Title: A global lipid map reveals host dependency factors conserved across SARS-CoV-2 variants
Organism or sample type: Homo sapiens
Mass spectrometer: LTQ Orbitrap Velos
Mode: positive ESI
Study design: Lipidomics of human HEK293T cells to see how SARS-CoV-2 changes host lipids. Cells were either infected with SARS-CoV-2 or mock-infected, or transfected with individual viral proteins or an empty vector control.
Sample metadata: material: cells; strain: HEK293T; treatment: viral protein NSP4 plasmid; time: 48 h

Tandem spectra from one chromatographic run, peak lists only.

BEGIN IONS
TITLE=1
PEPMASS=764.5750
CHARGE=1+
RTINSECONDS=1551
447.336 31
497.553 52
623.575 90
640.667 39
663.559 58
703.740 33
704.507 32
705.365 41
745.618 538
746.619 999
747.698 35
END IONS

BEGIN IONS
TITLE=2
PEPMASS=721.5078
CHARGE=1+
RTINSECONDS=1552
184.071 909
185.124 149
269.120 120
310.321 154
338.343 179
397.368 999
437.264 549
462.661 267
463.480 279
464.398 137
465.302 386
481.415 99
482.424 100
492.559 256
521.320 135
581.696 134
589.744 115
605.622 101
623.644 234
632.597 99
639.422 109
661.748 240
663.673 303
676.773 112
691.748 113
702.878 207
703.702 845
715.132 147
END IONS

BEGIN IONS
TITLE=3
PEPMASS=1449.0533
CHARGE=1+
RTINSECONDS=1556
575.592 157
577.572 100
578.762 125
600.705 129
653.767 181
718.674 133
776.385 156
827.512 326
828.508 322
845.880 188
846.587 220
848.439 101
852.485 232
853.437 518
854.460 566
855.698 462
856.680 493
871.514 560
872.568 737
873.672 999
874.521 687
877.632 97
881.698 188
899.780 353
900.675 365
1171.151 102
1192.855 241
1366.544 111
END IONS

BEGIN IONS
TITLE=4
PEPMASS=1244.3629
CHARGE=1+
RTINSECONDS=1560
463.338 244
512.401 225
622.184 287
638.540 209
643.463 244
666.706 178
684.515 278
728.791 292
735.875 222
896.652 467
906.671 177
907.808 181
922.969 510
925.916 193
947.045 265
951.036 412
962.824 179
992.878 201
1185.069 661
1186.204 612
1186.860 324
1190.032 282
1198.782 185
1202.663 371
1208.215 230
1215.166 313
1226.946 999
1227.960 824
END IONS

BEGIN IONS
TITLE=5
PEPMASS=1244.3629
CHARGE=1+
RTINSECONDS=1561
325.277 100
621.173 212
622.453 139
642.491 181
655.506 124
682.460 154
706.915 160
759.793 141
803.628 200
896.936 93
903.620 210
923.915 457
961.464 251
962.590 139
1000.956 82
1044.906 99
1070.188 137
1111.932 101
1144.281 129
1160.740 81
1182.904 150
1185.540 116
1186.950 208
1206.875 97
1208.291 162
1225.043 206
1226.012 657
1227.068 999
END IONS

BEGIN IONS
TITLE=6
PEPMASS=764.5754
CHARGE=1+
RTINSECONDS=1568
465.445 306
491.497 50
493.477 999
495.507 120
497.847 42
507.573 37
519.477 141
521.557 279
546.382 36
547.530 370
575.560 253
603.784 32
623.689 39
663.473 55
704.718 31
705.517 33
706.702 40
721.539 35
729.777 30
745.597 423
746.649 568
747.745 276
748.569 61
END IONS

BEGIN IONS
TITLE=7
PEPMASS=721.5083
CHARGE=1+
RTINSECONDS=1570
184.035 999
185.015 311
338.288 155
364.404 201
397.215 690
410.348 208
433.377 153
437.106 666
464.270 175
465.311 348
571.061 188
574.541 184
580.585 163
581.620 402
591.414 207
595.408 752
597.554 268
601.563 168
623.537 351
638.471 202
639.464 248
647.600 172
661.650 202
663.318 551
675.684 207
702.678 865
703.743 991
704.785 287
END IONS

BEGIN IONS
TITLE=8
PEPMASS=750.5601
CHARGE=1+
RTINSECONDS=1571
184.039 269
331.950 102
364.271 384
387.280 167
390.428 135
392.484 144
425.457 141
479.529 332
493.657 173
496.516 106
507.589 417
514.460 101
519.417 104
549.551 127
626.834 495
632.569 132
634.634 123
652.689 225
663.515 317
668.467 221
687.391 217
688.841 175
692.567 574
704.505 108
707.457 809
731.802 371
732.707 999
733.684 187
END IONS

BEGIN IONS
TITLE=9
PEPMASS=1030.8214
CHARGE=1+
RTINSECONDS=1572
480.315 999
504.505 210
508.472 368
522.414 37
692.719 32
734.657 130
748.787 37
762.790 30
766.707 275
847.075 48
847.866 88
898.811 31
914.800 99
948.788 302
962.016 42
962.933 154
970.126 66
970.848 169
971.854 106
973.120 33
984.751 41
989.568 37
999.690 59
1000.793 115
1011.884 113
1012.887 154
1013.780 135
END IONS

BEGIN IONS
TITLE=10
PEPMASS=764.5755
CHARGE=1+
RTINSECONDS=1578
465.394 187
467.502 213
479.220 38
491.521 301
493.452 996
495.460 55
507.419 177
508.731 33
510.325 32
519.565 221
521.472 640
523.523 83
547.470 152
549.496 382
575.615 153
577.570 192
603.680 34
623.706 68
663.525 76
682.400 59
706.739 73
721.513 40
729.664 55
745.693 558
746.632 999
747.717 176
748.648 43
END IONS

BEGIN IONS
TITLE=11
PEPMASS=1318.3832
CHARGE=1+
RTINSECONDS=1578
600.729 851
742.659 374
745.446 847
947.869 462
1012.698 293
1067.379 558
1118.963 296
1131.289 290
1256.114 728
1259.363 857
1261.288 429
1268.089 261
1275.069 211
1275.824 104
1300.501 999
1301.786 316
END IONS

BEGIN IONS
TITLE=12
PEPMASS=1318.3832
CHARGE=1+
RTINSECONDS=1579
663.509 381
687.267 54
740.975 441
768.539 127
885.683 484
1055.335 183
1108.501 220
1198.115 205
1258.291 530
1260.441 176
1264.807 735
1270.045 457
1291.299 139
1299.846 999
1314.875 469
END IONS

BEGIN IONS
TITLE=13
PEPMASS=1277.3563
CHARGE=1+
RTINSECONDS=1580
280.980 371
282.159 116
283.170 136
295.019 102
325.164 159
341.103 492
343.074 213
355.115 742
356.133 389
357.112 360
369.857 101
399.111 131
415.127 142
429.136 999
430.204 303
503.118 752
504.179 127
505.301 235
582.922 105
654.558 123
968.807 128
1218.417 121
1225.287 196
1243.162 163
1244.662 131
1259.755 198
1260.377 225
1261.094 335
END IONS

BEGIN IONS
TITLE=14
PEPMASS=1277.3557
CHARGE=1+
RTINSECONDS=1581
267.091 139
281.045 667
282.148 320
324.992 278
328.030 233
341.016 318
342.108 153
355.051 999
356.179 375
415.182 331
429.177 996
430.181 595
501.930 151
503.150 505
504.141 258
556.398 132
700.797 128
724.825 150
1010.154 136
1018.156 155
1217.448 333
1224.242 291
1237.978 251
1244.167 142
1245.490 201
1246.264 160
1259.171 420
1259.988 485
END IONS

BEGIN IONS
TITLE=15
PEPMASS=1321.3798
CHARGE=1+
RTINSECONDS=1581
676.094 46
682.531 312
692.583 172
693.737 467
700.390 374
752.572 69
895.763 175
926.013 724
960.842 189
1064.887 338
1107.878 127
1150.365 999
1159.009 191
1214.969 397
1223.151 795
1247.986 128
1269.938 575
1295.843 407
1302.894 794
1304.135 122
END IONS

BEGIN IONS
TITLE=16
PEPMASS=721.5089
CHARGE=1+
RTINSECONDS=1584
184.025 999
330.398 157
382.401 153
397.221 816
437.227 598
465.248 433
469.282 260
483.475 121
491.265 138
536.423 266
578.318 115
580.589 263
581.344 136
591.582 136
595.237 513
597.354 342
602.416 131
623.486 165
631.534 141
636.418 132
637.509 141
639.254 191
660.860 207
661.554 746
663.429 186
702.663 503
703.592 250
704.703 220
END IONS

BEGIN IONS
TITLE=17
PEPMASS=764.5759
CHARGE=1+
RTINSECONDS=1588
268.186 39
465.448 60
467.463 186
491.393 112
493.451 423
495.442 135
497.655 52
507.581 134
519.448 99
521.478 476
523.476 144
547.578 61
549.495 86
564.497 46
577.676 62
623.674 90
663.479 76
678.834 69
682.503 63
704.182 105
705.427 58
706.671 75
729.693 64
735.028 51
745.592 605
746.609 999
747.654 176
748.668 61
END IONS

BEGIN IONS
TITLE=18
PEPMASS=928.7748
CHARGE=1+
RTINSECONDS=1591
496.341 57
627.571 37
643.671 96
644.598 44
645.892 36
646.629 33
671.613 53
672.645 67
690.648 106
700.712 47
718.721 36
745.779 52
796.510 40
846.655 30
868.680 43
870.731 34
910.774 999
911.789 136
END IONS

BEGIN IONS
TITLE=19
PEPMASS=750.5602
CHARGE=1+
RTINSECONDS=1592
184.159 153
364.277 426
365.420 86
387.394 204
390.395 108
397.387 95
437.442 117
492.500 181
493.594 80
494.601 161
510.929 86
521.633 88
522.682 128
609.492 81
626.647 175
652.606 129
663.572 282
665.630 138
689.861 115
690.676 151
692.736 363
706.623 175
707.684 636
714.801 96
715.774 275
720.506 82
731.754 230
732.906 999
END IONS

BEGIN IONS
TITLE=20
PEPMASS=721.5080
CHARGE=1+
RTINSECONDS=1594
184.092 410
317.272 132
397.406 331
437.327 694
441.231 155
465.382 260
511.680 127
525.887 134
535.231 119
554.733 147
563.609 138
595.489 226
597.670 209
601.668 184
617.731 187
619.579 195
623.639 282
635.367 116
636.474 316
639.303 221
661.641 247
663.426 642
665.868 209
679.651 124
693.873 116
702.838 843
703.755 999
704.852 173
END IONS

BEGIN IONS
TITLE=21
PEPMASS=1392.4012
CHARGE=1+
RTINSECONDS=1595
798.582 594
816.565 431
818.171 78
843.662 367
872.574 387
932.746 253
1040.862 352
1059.225 576
1060.988 445
1138.115 360
1335.334 196
1340.962 312
1347.102 750
1357.165 139
1357.944 140
1374.156 383
1374.842 556
1375.676 999
END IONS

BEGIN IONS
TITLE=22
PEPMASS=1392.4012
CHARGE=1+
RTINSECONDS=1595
489.518 128
647.454 264
783.531 96
809.152 40
822.751 268
831.078 341
860.355 103
879.770 105
976.788 116
1079.671 199
1135.555 212
1142.899 75
1148.523 102
1193.958 212
1304.142 89
1327.069 84
1333.877 324
1336.302 224
1339.023 117
1357.401 90
1374.166 999
1375.034 370
END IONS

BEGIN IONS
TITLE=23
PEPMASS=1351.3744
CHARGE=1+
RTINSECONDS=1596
339.051 63
423.237 102
429.990 308
622.441 310
666.367 67
738.517 53
749.561 703
764.856 131
791.384 61
814.877 64
821.447 48
925.786 62
951.850 141
994.035 342
1003.717 139
1035.080 190
1074.288 151
1076.857 180
1261.852 103
1294.344 671
1302.082 735
1303.029 186
1305.033 85
1316.990 999
1333.873 275
1334.916 612
END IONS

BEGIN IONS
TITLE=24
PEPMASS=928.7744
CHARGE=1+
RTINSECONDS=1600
478.348 18
504.317 68
522.346 21
586.940 18
599.300 22
626.978 21
627.724 45
628.680 23
643.508 35
644.622 62
646.621 53
664.632 69
672.688 65
676.559 23
690.688 33
718.543 26
745.753 26
784.627 16
796.775 42
868.767 30
869.734 49
870.682 19
893.584 31
895.956 21
910.020 40
910.708 429
911.732 67
928.770 999
END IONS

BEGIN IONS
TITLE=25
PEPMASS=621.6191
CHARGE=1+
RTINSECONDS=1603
113.130 158
127.131 141
141.080 542
155.106 554
169.070 569
183.189 398
211.232 321
225.180 548
239.192 300
253.233 640
263.292 418
266.320 142
281.339 602
291.353 240
297.370 238
309.340 925
310.375 130
322.380 263
323.379 166
338.387 633
339.313 126
347.383 328
353.412 565
547.587 130
561.396 204
602.699 254
603.672 999
604.636 326
END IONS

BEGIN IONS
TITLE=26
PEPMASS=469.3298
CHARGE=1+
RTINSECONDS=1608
109.135 46
183.108 30
239.100 32
247.155 43
329.258 999
343.299 44
387.205 107
408.195 33
409.303 47
411.289 103
451.466 80
452.375 123
END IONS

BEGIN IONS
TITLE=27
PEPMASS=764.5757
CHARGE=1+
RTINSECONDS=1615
183.999 106
466.535 85
467.571 92
493.477 277
497.519 84
507.340 143
508.470 99
521.424 205
526.894 71
582.962 79
621.299 73
623.645 474
641.539 83
663.493 375
674.594 73
679.539 116
682.822 118
696.330 61
701.442 67
703.686 57
704.747 106
706.368 141
720.748 83
721.583 84
729.910 101
745.603 448
746.580 999
747.648 214
END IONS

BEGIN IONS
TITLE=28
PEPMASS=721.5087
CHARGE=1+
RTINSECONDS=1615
184.090 731
338.362 140
339.366 238
364.381 190
365.417 224
381.699 151
397.365 249
437.292 999
465.388 281
475.326 178
567.580 119
571.362 144
580.542 186
591.512 135
597.566 176
623.650 264
634.860 167
635.839 143
636.777 344
639.508 132
653.393 327
661.636 224
663.655 303
675.588 211
685.679 141
702.803 499
703.743 686
704.606 319
END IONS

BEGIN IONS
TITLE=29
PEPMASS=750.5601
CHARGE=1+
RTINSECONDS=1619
184.209 158
251.179 129
327.826 107
361.338 254
364.396 468
387.479 97
392.397 176
439.391 89
493.523 118
494.582 176
600.685 124
605.514 120
609.700 104
626.634 503
628.343 150
651.700 89
663.656 862
665.189 232
665.881 215
668.568 155
689.932 138
692.735 692
707.674 999
711.725 117
722.855 119
732.001 466
732.751 611
733.592 249
END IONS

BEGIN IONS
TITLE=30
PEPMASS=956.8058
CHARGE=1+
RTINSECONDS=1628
478.407 479
496.445 349
597.592 107
617.687 88
629.980 89
649.809 119
657.574 886
658.616 980
672.472 173
699.790 141
700.761 277
713.794 107
718.735 999
773.447 104
774.096 90
800.044 89
868.221 125
874.483 155
896.568 237
897.391 219
898.563 194
901.312 108
910.062 109
910.847 267
926.494 164
938.154 267
938.953 635
939.901 109
END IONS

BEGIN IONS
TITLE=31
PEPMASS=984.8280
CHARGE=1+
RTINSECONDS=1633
184.074 999
185.078 176
186.078 40
END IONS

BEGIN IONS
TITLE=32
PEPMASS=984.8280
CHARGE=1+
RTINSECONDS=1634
685.685 259
702.741 244
719.662 446
720.571 429
731.635 526
732.558 656
733.623 239
773.654 251
774.614 259
801.847 282
924.648 269
926.877 388
938.834 999
966.008 569
966.890 953
967.985 287
END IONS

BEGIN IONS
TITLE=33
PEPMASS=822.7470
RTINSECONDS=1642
521.547 176
522.517 429
523.532 436
524.514 259
525.510 162
547.503 186
548.520 520
549.547 742
550.547 982
551.534 999
553.634 75
554.666 111
575.516 135
576.585 426
577.568 517
578.561 159
579.648 142
604.630 56
605.689 60
804.771 147
805.862 289
END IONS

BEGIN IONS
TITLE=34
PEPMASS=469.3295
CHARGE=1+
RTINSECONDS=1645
171.048 47
329.202 999
387.239 122
409.078 47
411.263 110
451.197 104
452.414 50
END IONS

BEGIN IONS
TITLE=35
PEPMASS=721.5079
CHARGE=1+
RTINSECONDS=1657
184.072 542
364.399 184
380.426 117
397.443 320
437.219 284
449.488 99
492.415 142
533.541 106
554.741 106
595.487 102
597.419 127
600.443 124
601.764 135
606.825 222
619.680 152
635.623 122
636.550 232
639.097 117
639.757 102
653.456 121
659.634 176
660.956 276
661.845 210
663.651 357
677.611 140
702.919 482
703.771 999
704.749 245
END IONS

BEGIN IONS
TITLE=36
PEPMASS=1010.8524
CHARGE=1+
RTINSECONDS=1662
445.414 18
504.387 90
522.478 67
652.600 17
712.504 27
718.647 19
728.691 88
729.354 17
746.578 270
747.185 39
824.872 19
827.738 101
841.826 19
865.810 18
888.892 16
922.264 24
949.977 58
950.860 140
952.034 107
952.887 89
962.782 22
978.428 26
980.719 34
992.052 73
992.978 102
993.787 32
994.779 18
1010.860 999
END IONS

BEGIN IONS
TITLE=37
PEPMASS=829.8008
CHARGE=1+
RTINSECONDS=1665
95.086 71
109.101 48
225.222 121
272.297 85
523.474 409
570.549 999
END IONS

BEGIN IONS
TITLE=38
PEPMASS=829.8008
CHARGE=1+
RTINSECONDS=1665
523.665 662
569.853 157
570.700 999
571.309 470
812.748 75
END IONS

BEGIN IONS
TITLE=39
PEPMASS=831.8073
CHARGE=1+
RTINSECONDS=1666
523.564 112
524.562 267
525.540 169
570.706 361
571.642 999
572.630 727
813.738 67
814.805 63
END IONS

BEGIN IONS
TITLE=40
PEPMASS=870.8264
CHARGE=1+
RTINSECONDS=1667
365.357 730
411.481 114
493.528 179
503.416 227
506.711 159
529.765 253
538.330 171
597.677 606
605.574 130
609.384 362
613.712 291
639.331 238
680.516 64
685.578 190
719.050 486
727.778 100
730.601 319
743.012 209
754.433 203
758.521 433
802.656 221
810.789 522
812.861 396
824.593 101
826.762 296
834.117 214
851.812 465
852.928 999
END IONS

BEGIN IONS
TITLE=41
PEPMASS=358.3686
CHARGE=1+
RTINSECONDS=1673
107.082 999
212.175 717
228.286 483
248.267 666
266.321 571
286.259 282
298.247 173
299.812 343
314.356 759
331.291 471
352.073 929
END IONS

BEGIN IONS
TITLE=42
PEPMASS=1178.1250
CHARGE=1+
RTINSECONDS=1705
130.904 54
131.015 45
131.126 8
840.829 6
1160.115 11
1178.127 999
END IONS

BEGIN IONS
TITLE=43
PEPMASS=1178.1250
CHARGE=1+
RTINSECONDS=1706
841.042 740
842.045 218
1160.344 938
1161.366 999
END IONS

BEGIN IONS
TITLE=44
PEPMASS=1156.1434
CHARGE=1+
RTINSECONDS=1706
268.268 41
338.304 115
605.620 999
606.283 681
1138.203 87
END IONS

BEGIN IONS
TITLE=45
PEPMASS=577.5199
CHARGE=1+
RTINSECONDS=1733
93.070 71
95.086 651
97.065 22
97.101 371
107.086 83
109.102 432
111.082 31
111.117 156
121.102 221
123.117 199
125.133 37
135.117 243
137.133 98
139.113 22
149.133 149
151.149 66
153.128 35
163.149 33
165.164 50
167.145 20
177.164 25
179.181 25
221.228 38
239.238 189
247.242 103
265.253 227
577.517 999
END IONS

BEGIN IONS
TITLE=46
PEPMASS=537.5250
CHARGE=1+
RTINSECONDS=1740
113.113 163
123.089 42
137.030 49
141.072 307
151.089 70
155.166 352
165.127 97
169.140 282
183.159 159
207.237 32
225.184 480
239.253 285
253.287 47
257.157 97
263.326 186
281.232 999
282.219 77
297.232 502
299.189 79
309.355 83
479.152 31
519.976 92
END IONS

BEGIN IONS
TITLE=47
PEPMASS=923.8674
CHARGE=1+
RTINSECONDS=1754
565.550 50
583.536 45
585.677 32
587.362 41
596.473 33
607.682 25
611.631 27
621.538 25
623.663 24
624.821 25
625.763 23
631.516 36
639.638 76
641.573 61
667.631 116
669.664 44
769.115 34
773.550 42
805.826 26
836.287 41
849.996 23
854.163 29
863.708 50
865.764 101
880.055 26
894.271 35
905.734 66
923.859 999
END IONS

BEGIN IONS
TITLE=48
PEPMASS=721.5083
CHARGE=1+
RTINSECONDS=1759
184.035 439
185.143 210
267.062 191
357.423 185
366.437 506
397.329 174
437.278 191
441.507 213
468.018 219
484.689 189
489.329 171
526.630 224
580.581 337
589.424 231
595.547 276
597.720 559
605.478 171
633.712 179
639.179 999
653.314 610
660.837 254
661.685 814
662.744 182
663.547 604
684.984 174
703.059 541
703.732 718
704.586 445
END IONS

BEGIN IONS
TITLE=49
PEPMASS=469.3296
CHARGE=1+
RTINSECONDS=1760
171.061 51
325.293 35
329.194 999
387.377 130
409.391 70
411.169 167
452.465 82
END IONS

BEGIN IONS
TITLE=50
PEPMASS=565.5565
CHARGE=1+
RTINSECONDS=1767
113.098 145
123.058 94
127.081 158
137.138 85
141.155 300
151.092 125
155.070 352
169.174 317
179.205 54
183.233 203
197.126 232
211.116 96
225.224 177
239.240 186
253.239 379
257.288 86
263.238 141
267.277 79
281.231 485
282.256 100
291.290 319
297.282 444
299.318 104
307.914 73
309.260 999
325.368 192
327.381 64
547.434 96
END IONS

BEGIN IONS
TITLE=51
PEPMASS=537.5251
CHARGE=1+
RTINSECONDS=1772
99.119 119
113.145 57
127.155 91
141.175 97
155.154 109
169.157 101
183.184 68
221.115 55
225.170 210
257.213 36
281.172 999
282.246 277
297.306 137
299.150 248
309.385 143
396.387 35
437.409 59
453.061 74
455.351 75
467.385 65
469.351 69
477.334 78
479.182 101
481.243 57
504.157 166
519.553 441
520.248 374
537.518 775
END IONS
